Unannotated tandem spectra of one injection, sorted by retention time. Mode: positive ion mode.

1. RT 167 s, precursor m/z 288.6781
110.071|33.47
116.070|100.00
117.074|20.47
178.131|16.54
188.119|17.71
224.158|29.52
229.150|33.08
235.916|6.70
246.130|14.56
251.164|26.78
252.157|12.60
253.145|22.05

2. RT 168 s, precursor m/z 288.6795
110.073|52.05
116.070|100.00
116.930|6.64
178.146|24.35
211.023|13.28
223.165|18.44
243.064|9.96
251.146|63.82
252.148|52.05
282.890|18.82

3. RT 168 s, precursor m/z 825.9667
216.951|10.02
245.887|9.12
247.919|9.48
247.943|8.23
263.902|23.25
317.884|9.12
357.901|8.76
436.944|8.41
449.901|9.66
465.970|9.84
469.910|8.05
693.929|8.23
695.986|12.16
825.962|100.00

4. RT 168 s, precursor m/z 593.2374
101.063|9.77
107.050|8.35
197.078|15.62
213.077|3.38
294.968|6.93
321.036|8.00
417.181|7.64
556.208|5.33
590.329|3.55
593.240|100.00

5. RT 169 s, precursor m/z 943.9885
267.110|9.33
338.192|6.56
441.008|4.32
498.186|4.66
523.047|6.39
545.968|8.29
565.950|5.18
601.997|5.87
635.125|8.64
705.094|2.42
903.002|6.56
928.475|6.56
943.984|100.00

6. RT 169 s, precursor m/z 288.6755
110.073|16.80
116.071|100.00
117.073|7.64
178.134|14.25
195.137|10.69
223.153|16.54
224.184|8.14
229.052|5.34
246.128|15.27
247.069|11.45
251.143|32.57

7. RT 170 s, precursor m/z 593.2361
143.044|7.79
157.074|6.63
174.083|5.80
178.974|8.46
233.007|8.29
267.105|5.31
419.199|10.78
471.145|4.15
473.103|5.80
486.732|4.81
593.234|100.00

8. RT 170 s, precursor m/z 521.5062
245.930|32.20
250.908|59.33
267.115|72.90
319.952|72.90
321.928|81.35
337.798|44.07
354.158|66.11
361.205|76.27
385.156|77.98
388.032|100.00
414.469|71.19
493.144|77.98
519.262|22.03

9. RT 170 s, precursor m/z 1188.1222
211.093|5.37
267.109|100.00
268.110|8.28
269.109|4.90
416.909|8.75
589.987|4.79
593.240|4.55
649.995|5.48
875.406|7.35
943.862|5.95
943.995|38.38
945.009|17.61
947.983|5.02
985.668|5.95

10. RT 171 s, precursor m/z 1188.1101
267.077|18.88
267.106|100.00
268.113|18.88
308.136|7.78
339.225|7.97
440.823|11.11
692.939|6.85
730.947|4.26
928.271|5.55
943.884|6.67
943.999|54.05
944.993|30.57
996.980|3.33
1000.880|8.52

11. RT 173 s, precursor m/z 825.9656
166.035|14.23
245.885|9.73
254.921|14.42
263.898|9.19
335.873|11.53
357.930|9.55
376.831|11.71
407.829|10.63
411.941|10.63
449.931|9.37
561.938|10.99
581.934|28.10
695.927|12.79
825.961|100.00

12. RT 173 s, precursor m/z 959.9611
225.014|19.65
355.947|17.19
364.944|18.95
417.163|13.68
424.468|32.64
454.935|20.70
543.978|18.25
566.928|18.95
732.375|13.68
933.003|15.09
941.481|21.06
957.967|16.85
958.008|26.32
959.948|100.00

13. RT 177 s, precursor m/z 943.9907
372.141|7.87
421.121|15.36
467.250|9.64
484.802|12.99
527.330|11.61
601.928|6.30
645.011|6.89
709.831|5.71
718.015|7.87
748.767|10.24
880.156|6.30
902.024|8.27
940.035|8.07
943.988|100.00

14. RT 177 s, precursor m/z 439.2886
116.071|37.28
183.149|19.82
211.135|20.12
212.148|12.72
213.151|15.98
229.159|27.22
276.912|15.69
289.970|6.51
324.226|26.64
342.250|7.69
370.194|12.43
423.224|6.81
439.283|100.00

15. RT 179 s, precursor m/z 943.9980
196.224|8.50
278.144|4.52
315.907|6.87
331.159|12.30
339.928|8.32
367.161|8.50
480.482|8.32
596.094|7.59
647.226|8.14
779.036|5.97
821.102|7.42
868.100|6.51
908.803|5.43
943.992|100.00

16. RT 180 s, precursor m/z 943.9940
358.200|10.05
492.695|8.93
499.005|10.49
517.140|8.48
545.914|8.04
566.946|9.82
656.942|15.17
697.013|7.81
800.893|12.05
826.157|7.81
902.003|6.25
922.008|8.26
941.012|13.17
944.001|100.00

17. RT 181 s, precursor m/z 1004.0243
245.898|5.26
308.974|10.36
337.176|7.73
380.048|7.40
397.108|5.26
451.282|5.76
545.219|6.41
698.650|5.59
791.014|5.59
943.791|5.43
943.996|100.00
944.968|7.73
945.031|12.99
984.509|6.09

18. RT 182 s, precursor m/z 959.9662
185.090|12.70
321.926|17.99
323.181|9.26
373.114|15.87
384.957|14.03
547.777|12.17
549.759|9.26
600.820|13.76
780.259|14.82
885.961|9.52
901.880|12.17
940.991|25.39
957.998|28.30
959.972|100.00

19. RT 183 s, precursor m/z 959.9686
198.045|9.81
306.871|12.62
340.932|10.75
373.918|10.05
498.495|11.68
514.116|14.01
622.026|12.38
631.957|11.68
856.889|9.81
902.009|12.15
922.042|14.26
941.038|18.46
957.993|32.01
959.962|100.00

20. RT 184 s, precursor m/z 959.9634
150.970|9.84
248.922|13.51
260.953|12.16
321.925|8.88
357.916|12.94
480.478|16.80
481.199|8.69
487.877|11.39
565.955|16.99
634.738|8.50
789.997|10.04
862.163|10.23
958.019|25.29
959.960|100.00

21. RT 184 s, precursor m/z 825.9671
245.818|16.08
245.895|28.61
250.915|17.26
263.890|15.37
335.852|13.24
447.927|16.31
508.931|15.60
524.995|14.66
533.127|14.66
555.786|13.48
581.941|25.76
695.960|13.00
822.019|13.24
825.976|100.00

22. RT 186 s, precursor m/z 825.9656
185.901|6.74
218.125|6.98
244.878|9.70
263.903|7.69
272.931|8.28
336.912|6.39
450.914|7.46
469.927|13.26
487.921|8.28
581.936|7.34
693.943|15.62
725.733|8.40
821.996|7.69
825.971|100.00

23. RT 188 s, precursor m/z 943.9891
124.040|11.23
284.917|11.66
325.186|8.86
424.974|11.88
546.966|7.78
549.171|6.91
565.970|12.10
677.975|6.91
686.284|9.50
778.554|11.23
794.814|10.15
902.001|7.13
941.539|8.64
943.992|100.00

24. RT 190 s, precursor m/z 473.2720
126.052|46.59
169.092|56.81
217.140|100.00
218.139|60.22
221.077|82.92
229.154|78.41
281.179|21.59
295.001|45.44
301.130|38.63
316.160|30.69
376.228|36.37
377.241|39.78
411.181|44.33
457.322|35.22

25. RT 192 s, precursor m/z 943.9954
244.119|9.63
355.179|8.22
387.045|6.23
428.192|3.97
437.006|6.52
600.997|7.65
644.008|12.74
677.964|8.22
690.015|6.80
735.416|4.68
814.910|6.23
819.154|6.52
894.394|7.79
943.996|100.00

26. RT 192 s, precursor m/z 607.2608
173.131|4.28
196.905|17.61
203.127|16.19
213.082|7.38
321.199|4.52
340.223|6.43
417.184|24.28
440.250|16.19
546.954|9.28
561.883|9.52
565.953|5.95
607.253|100.00

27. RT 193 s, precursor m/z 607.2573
112.994|5.91
176.107|5.52
206.907|8.98
213.073|7.06
244.877|6.81
282.869|6.68
354.775|5.01
358.822|6.29
377.154|5.01
404.165|5.26
421.207|6.29
530.929|5.14
597.649|6.68
607.255|100.00

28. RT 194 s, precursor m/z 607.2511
221.007|84.65
246.059|94.26
263.122|100.00
270.187|98.13
272.884|90.39
313.088|61.55
313.119|55.77
389.171|73.10
403.148|82.71
485.282|65.39
491.112|55.77
574.256|71.16
605.211|34.63

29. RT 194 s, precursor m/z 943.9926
335.941|7.34
339.017|4.09
377.056|3.95
400.981|7.34
433.932|4.23
452.804|6.77
500.318|6.91
513.141|5.50
528.315|6.49
648.779|4.51
786.867|6.77
903.027|8.75
907.040|4.94
943.994|100.00

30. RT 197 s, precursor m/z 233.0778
108.065|5.15
115.078|6.87
158.925|8.42
164.935|10.77
211.010|4.99
233.077|100.00

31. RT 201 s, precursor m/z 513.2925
171.151|40.92
199.122|9.28
199.146|12.45
209.072|10.97
245.110|100.00
245.161|10.13
246.122|21.31
342.188|10.97
344.200|10.34
356.163|10.13
358.206|16.46
431.075|12.87
455.268|10.55
497.047|9.07

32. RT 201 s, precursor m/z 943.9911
325.156|8.56
331.140|9.39
359.241|6.38
369.866|7.39
393.161|5.87
400.204|6.88
424.479|12.08
434.784|6.04
493.212|7.21
561.857|5.54
578.785|6.38
704.132|5.54
790.012|5.03
943.993|100.00

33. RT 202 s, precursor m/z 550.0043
115.951|12.38
136.068|13.54
183.152|10.44
213.085|16.25
217.132|13.73
230.113|100.00
231.117|17.60
235.143|12.57
250.157|10.06
261.124|20.31
267.117|12.77
269.171|12.38
424.465|11.02
439.981|10.83

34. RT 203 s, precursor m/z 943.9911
176.079|10.03
283.147|8.67
360.795|6.63
379.224|7.31
431.221|6.12
565.945|6.97
760.404|7.65
769.960|6.97
836.078|10.03
889.816|6.97
902.011|12.24
922.014|9.19
925.612|7.14
943.998|100.00

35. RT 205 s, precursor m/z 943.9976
120.081|5.03
207.118|6.75
236.976|4.29
293.117|3.93
296.832|7.73
317.082|5.28
396.802|7.86
398.815|6.13
609.168|3.19
649.094|5.40
657.969|6.38
714.972|5.15
903.014|3.44
943.991|100.00

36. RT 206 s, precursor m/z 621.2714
246.921|10.69
285.957|8.14
287.952|12.40
290.924|8.14
373.965|9.96
393.973|13.24
413.977|12.40
415.952|8.87
455.998|8.26
477.979|11.79
495.018|10.94
539.957|9.72
540.007|26.00
621.279|100.00

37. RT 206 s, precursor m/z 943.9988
230.111|8.25
271.200|7.31
410.031|7.17
419.012|6.09
450.851|9.20
527.275|6.63
590.711|5.82
609.933|7.17
657.946|4.74
789.978|5.28
842.193|5.14
941.451|6.23
942.065|5.82
943.999|100.00

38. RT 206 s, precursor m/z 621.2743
228.910|16.10
229.922|13.17
247.925|13.66
269.938|18.37
289.946|16.26
290.929|11.54
331.949|13.66
332.935|12.52
393.976|13.66
415.963|12.52
417.186|12.68
455.993|18.05
540.000|38.04
621.272|100.00

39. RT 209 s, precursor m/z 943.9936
113.050|9.19
127.125|14.89
224.913|9.19
227.039|7.96
347.816|11.22
409.228|7.14
444.886|6.33
608.826|12.66
621.077|7.55
672.950|4.49
729.429|10.21
781.314|5.10
825.296|6.73
943.993|100.00

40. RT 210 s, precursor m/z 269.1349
85.102|100.00
193.125|66.20
211.200|42.27
250.112|30.99

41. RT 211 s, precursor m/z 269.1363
80.946|37.29
82.945|100.00

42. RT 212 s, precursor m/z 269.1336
95.081|18.46
111.113|14.33
193.921|7.17
217.074|12.95
227.014|10.47
228.898|14.33
247.060|12.12
269.136|100.00

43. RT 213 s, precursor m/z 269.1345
197.113|18.05
211.121|13.90
211.151|19.26
251.093|9.51
263.107|4.64
269.132|100.00

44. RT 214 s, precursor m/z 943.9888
179.077|7.07
433.951|6.33
451.224|5.21
500.742|7.20
503.947|6.95
622.038|4.10
706.939|4.10
750.941|1.74
901.975|9.18
903.003|4.96
943.994|100.00

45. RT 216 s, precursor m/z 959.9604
143.050|10.47
188.978|15.95
280.991|13.10
327.205|14.53
340.300|10.95
415.208|11.19
424.961|13.10
528.304|9.52
677.978|12.62
678.955|12.14
788.552|10.95
826.956|10.47
957.979|19.04
959.954|100.00

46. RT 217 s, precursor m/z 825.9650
164.918|6.70
232.926|6.25
266.888|10.86
285.177|11.61
317.393|6.85
335.899|9.38
337.198|9.38
342.903|10.12
531.256|6.99
581.943|13.54
693.947|14.59
711.952|8.18
798.859|7.74
825.969|100.00

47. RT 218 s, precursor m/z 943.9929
102.032|4.80
241.135|5.04
294.934|4.56
319.130|8.39
377.186|4.32
389.171|7.07
407.131|2.76
508.739|5.28
639.119|4.80
680.857|2.76
733.946|4.68
793.005|2.64
901.938|3.48
943.989|100.00

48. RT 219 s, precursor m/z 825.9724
245.893|13.66
250.907|5.99
265.836|8.83
266.870|8.30
299.924|4.62
310.698|4.52
335.894|5.04
337.879|4.83
476.904|6.62
579.954|5.15
581.919|6.51
693.884|5.57
822.000|5.88
825.971|100.00

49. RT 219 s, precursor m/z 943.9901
229.093|7.51
453.140|3.59
475.174|4.09
534.266|5.72
577.231|5.23
624.889|3.11
652.736|12.42
660.904|4.25
728.246|5.55
766.264|5.23
768.034|4.74
814.596|5.23
836.538|10.30
943.997|100.00

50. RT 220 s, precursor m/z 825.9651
206.997|6.31
245.892|7.57
247.886|6.06
257.110|6.82
266.866|6.57
277.962|6.44
299.008|6.44
311.134|6.31
515.901|6.06
522.906|6.82
525.338|6.06
693.942|16.66
789.991|5.94
825.962|100.00

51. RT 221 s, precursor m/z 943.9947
230.908|9.37
441.688|5.35
461.130|4.21
463.662|4.78
545.949|10.13
549.158|10.33
565.992|10.13
586.991|10.90
663.390|4.97
789.738|11.09
790.013|8.80
903.024|11.09
935.377|4.78
943.991|100.00

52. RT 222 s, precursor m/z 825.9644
245.889|9.05
247.846|6.36
247.885|16.49
261.906|7.33
263.906|10.02
275.910|5.28
338.075|5.50
341.950|5.28
404.924|5.60
447.928|5.28
581.937|8.84
583.934|7.01
738.857|5.82
825.967|100.00

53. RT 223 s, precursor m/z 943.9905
111.044|7.07
328.775|2.36
365.693|2.80
678.187|6.04
683.089|1.62
708.246|4.71
789.996|3.83
859.963|4.57
929.148|2.80
930.801|2.21
941.421|4.27
944.001|100.00

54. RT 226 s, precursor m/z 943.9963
233.130|5.80
254.894|5.56
499.083|3.51
571.361|4.84
584.284|3.63
585.107|5.32
713.831|3.99
717.044|4.96
790.014|3.14
853.894|3.63
872.046|3.87
940.685|3.51
940.965|7.74
944.001|100.00

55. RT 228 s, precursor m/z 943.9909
307.218|4.62
320.923|1.73
378.758|1.59
384.981|4.04
412.025|7.21
517.014|8.51
526.710|7.50
549.211|3.75
560.567|6.35
649.729|5.19
676.588|2.31
887.102|4.91
943.994|100.00

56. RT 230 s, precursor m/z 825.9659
155.059|7.85
225.096|6.16
229.154|5.68
245.907|7.49
247.891|11.96
335.913|7.12
337.896|8.09
383.153|5.80
411.939|6.16
488.104|6.40
523.198|5.92
693.948|18.48
695.965|7.85
825.965|100.00

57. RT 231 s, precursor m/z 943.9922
86.959|5.35
230.107|3.80
298.128|10.57
331.046|7.32
434.771|8.73
513.140|5.91
558.243|3.80
578.007|6.06
648.746|5.21
771.025|7.04
789.991|5.49
796.022|5.07
941.975|6.76
943.995|100.00

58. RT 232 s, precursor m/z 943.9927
290.973|8.35
365.133|7.40
486.459|8.16
538.010|7.21
623.265|7.02
666.930|6.83
677.899|5.69
791.012|4.17
792.649|5.31
814.939|11.77
943.994|100.00

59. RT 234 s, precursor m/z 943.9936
155.074|5.00
299.005|4.57
401.179|3.59
408.182|4.89
499.794|10.76
559.199|2.83
585.331|2.83
619.296|2.72
736.146|4.35
799.082|5.87
803.378|2.93
809.703|3.48
816.724|2.93
943.992|100.00

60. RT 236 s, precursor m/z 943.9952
233.085|7.76
243.049|8.64
249.076|5.64
301.155|9.70
385.032|4.76
494.116|8.11
509.898|4.59
623.011|5.82
716.932|5.11
789.991|4.23
797.801|3.35
901.988|3.00
943.998|100.00

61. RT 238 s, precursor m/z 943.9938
304.990|6.06
364.955|5.90
422.826|4.94
444.961|6.38
510.733|7.34
555.930|6.38
564.700|7.98
584.308|5.90
630.293|7.02
820.794|4.94
896.096|5.10
907.444|7.02
940.994|7.65
943.995|100.00

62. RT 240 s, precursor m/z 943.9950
273.922|6.49
284.792|8.47
400.734|12.40
448.230|12.40
584.340|5.51
629.064|5.32
657.989|9.06
677.992|4.14
768.539|5.32
819.083|4.72
821.298|5.51
901.980|5.12
902.035|2.76
943.994|100.00

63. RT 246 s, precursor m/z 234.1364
91.052|52.47
105.069|29.50
117.066|27.33
154.071|28.97
178.074|30.59
179.082|26.78
190.048|27.33
191.088|71.02
205.093|21.87
217.102|33.87
218.109|78.72
219.107|22.41
231.106|24.05
234.135|100.00

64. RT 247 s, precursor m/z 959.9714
278.186|28.96
320.910|17.54
377.795|31.57
396.894|16.66
447.928|28.52
462.989|22.36
502.813|23.24
545.983|27.20
720.379|14.04
767.469|17.10
902.036|24.12
926.412|17.10
957.973|30.71
959.963|100.00

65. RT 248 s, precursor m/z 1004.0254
450.158|4.75
469.131|11.13
539.087|9.49
539.822|6.57
550.274|2.19
657.981|13.13
719.484|8.94
852.414|6.38
943.857|4.02
943.998|100.00
944.891|5.47
944.989|29.93
945.986|14.23

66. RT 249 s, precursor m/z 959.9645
245.935|13.10
344.177|11.35
411.927|11.79
480.977|19.65
545.940|12.45
565.968|11.13
638.685|11.57
871.933|11.13
902.003|14.84
902.990|11.79
903.997|10.26
957.973|23.36
958.018|20.74
959.960|100.00

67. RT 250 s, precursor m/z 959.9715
99.045|18.01
296.828|7.00
313.898|12.60
339.204|9.80
355.910|9.20
479.034|7.40
579.933|7.00
659.184|8.80
825.975|10.40
902.038|6.60
918.892|10.60
940.970|8.20
957.993|31.01
959.961|100.00

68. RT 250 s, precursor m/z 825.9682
173.951|17.74
191.955|17.98
245.887|25.61
272.903|13.31
381.045|12.81
392.941|14.78
449.900|11.08
469.935|12.07
509.220|12.07
583.924|12.32
693.942|33.98
805.463|24.13
822.945|12.32
825.970|100.00

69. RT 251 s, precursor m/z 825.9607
236.952|7.53
248.913|8.67
268.877|9.66
282.988|10.94
359.906|8.67
422.207|6.82
539.926|7.10
582.960|7.53
584.931|7.95
640.672|7.39
694.939|6.96
695.564|8.10
822.005|8.10
825.971|100.00

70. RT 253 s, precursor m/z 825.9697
224.090|7.33
245.892|17.70
265.899|5.67
289.940|6.64
332.054|8.02
337.904|7.75
346.817|5.81
465.963|6.36
469.920|6.92
540.265|6.50
546.272|6.77
718.630|6.92
743.980|7.19
825.961|100.00

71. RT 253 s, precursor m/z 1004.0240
188.097|8.29
202.122|8.79
296.931|11.94
330.969|6.63
433.964|7.96
439.207|10.94
444.114|10.28
505.133|10.61
510.152|6.47
902.011|6.63
922.001|12.10
943.895|5.64
943.988|100.00
944.996|18.91

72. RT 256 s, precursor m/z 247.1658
82.319|10.05
124.085|100.00
187.109|28.64
190.351|26.12

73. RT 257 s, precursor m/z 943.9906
237.109|7.06
320.851|4.52
321.883|2.65
323.028|4.52
329.981|3.20
434.869|4.74
471.086|3.31
548.874|4.52
644.681|4.52
668.744|3.97
677.749|3.75
705.651|3.09
861.537|2.76
943.993|100.00

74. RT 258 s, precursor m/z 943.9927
190.919|5.74
271.177|7.02
342.179|8.61
364.984|7.65
527.063|7.65
540.935|6.38
546.662|10.69
546.761|5.58
592.325|5.10
658.787|6.06
695.573|7.02
789.986|5.58
903.034|7.02
944.000|100.00

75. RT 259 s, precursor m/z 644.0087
247.131|11.38
272.971|11.14
274.948|11.38
335.995|8.06
336.250|12.56
366.132|10.90
408.269|7.11
527.183|7.11
536.771|6.16
565.047|8.77
566.766|8.53
597.892|7.58
602.307|7.35
644.004|100.00

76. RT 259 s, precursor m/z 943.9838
205.103|8.73
241.955|9.80
356.870|6.77
480.965|8.56
513.116|7.67
538.854|7.13
635.922|5.53
644.797|6.06
657.997|6.60
710.642|9.09
772.032|15.15
883.001|10.88
901.990|6.95
943.990|100.00

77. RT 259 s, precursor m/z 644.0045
77.979|13.96
246.919|20.28
325.849|11.71
344.046|15.77
410.182|11.71
415.261|14.42
443.236|14.42
467.289|20.72
522.791|9.01
598.784|11.26
602.037|10.81
644.008|100.00

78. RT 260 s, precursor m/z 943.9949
255.116|4.75
403.999|5.46
491.871|2.85
520.115|4.86
535.108|5.81
589.135|4.27
607.680|4.27
662.094|3.80
716.954|4.27
777.752|3.56
789.982|3.20
901.996|4.27
943.993|100.00

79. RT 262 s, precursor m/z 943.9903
314.898|8.84
360.697|7.22
537.716|10.47
611.967|4.87
627.831|7.58
665.020|9.03
746.890|3.79
759.329|6.14
789.989|4.69
867.928|4.33
902.007|5.41
926.820|3.25
941.387|4.33
943.994|100.00

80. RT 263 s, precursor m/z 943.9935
346.048|3.13
368.994|10.33
483.248|8.61
484.906|7.82
654.000|5.16
755.938|8.14
777.378|4.85
943.989|100.00

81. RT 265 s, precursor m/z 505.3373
153.018|14.86
241.081|11.08
313.194|6.65
389.245|6.43
423.070|6.65
449.770|5.54
467.311|4.21
502.089|2.66
505.331|100.00

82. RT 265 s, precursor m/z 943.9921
129.053|6.61
336.843|3.88
433.943|5.89
444.978|7.04
565.951|4.74
589.047|4.74
602.021|7.47
670.206|9.63
681.260|11.78
776.994|5.75
850.868|4.45
899.001|6.03
918.844|4.45
944.005|100.00

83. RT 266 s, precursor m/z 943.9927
294.831|11.87
304.786|10.74
478.759|7.63
515.156|13.28
631.033|3.96
665.997|11.30
686.934|7.34
720.892|8.19
722.821|13.56
903.213|12.71
943.989|100.00

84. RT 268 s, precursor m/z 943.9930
418.895|6.16
461.942|4.49
485.087|6.99
692.263|4.49
717.645|4.16
849.873|5.33
863.746|6.99
920.957|8.98
943.988|100.00

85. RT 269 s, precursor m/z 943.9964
250.182|5.99
304.847|5.01
493.148|6.41
511.255|4.74
530.945|9.89
561.994|2.37
589.244|2.79
657.964|4.32
700.977|3.90
731.153|2.37
879.956|3.34
895.211|3.48
943.997|100.00

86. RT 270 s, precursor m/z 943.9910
305.088|12.15
342.845|5.88
358.816|7.59
431.039|9.11
481.174|8.92
489.096|6.26
519.271|6.64
546.865|8.16
598.905|6.45
619.884|8.73
657.969|5.69
782.928|10.44
789.947|6.45
943.993|100.00

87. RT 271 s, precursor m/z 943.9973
223.091|4.09
249.142|7.17
284.888|4.09
375.881|4.82
414.247|3.66
441.525|7.46
502.051|4.82
540.730|2.49
566.941|6.73
746.959|4.97
756.300|7.46
814.609|3.07
932.472|2.63
943.990|100.00

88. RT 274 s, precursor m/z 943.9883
90.968|6.20
141.911|5.49
426.778|3.82
434.163|5.13
661.410|7.16
684.933|7.16
845.175|4.42
908.883|1.79
941.519|2.63
943.995|100.00

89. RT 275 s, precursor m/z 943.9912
173.079|8.85
291.069|5.01
372.182|10.85
789.523|5.34
803.904|2.17
842.369|5.68
898.103|2.84
910.989|6.68
914.877|13.18
921.995|2.34
940.959|5.51
943.989|100.00

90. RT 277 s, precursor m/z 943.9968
264.864|5.69
395.003|6.41
454.307|11.52
454.930|6.12
517.917|5.83
566.914|5.83
609.243|5.83
724.016|5.10
759.122|6.27
780.993|4.96
907.605|5.54
913.599|4.96
926.514|5.39
943.995|100.00

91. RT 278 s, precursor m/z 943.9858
197.081|9.44
235.983|6.86
306.865|6.17
309.147|9.95
321.265|10.63
346.927|7.20
436.902|11.83
589.959|4.46
614.998|4.46
789.968|7.72
943.996|100.00

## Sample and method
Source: Staphylococcus aureus
Instrument: maXis
Clinical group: atopic dermatitis
Extract: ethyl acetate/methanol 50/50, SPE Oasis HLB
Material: bacterial isolate extract
Study: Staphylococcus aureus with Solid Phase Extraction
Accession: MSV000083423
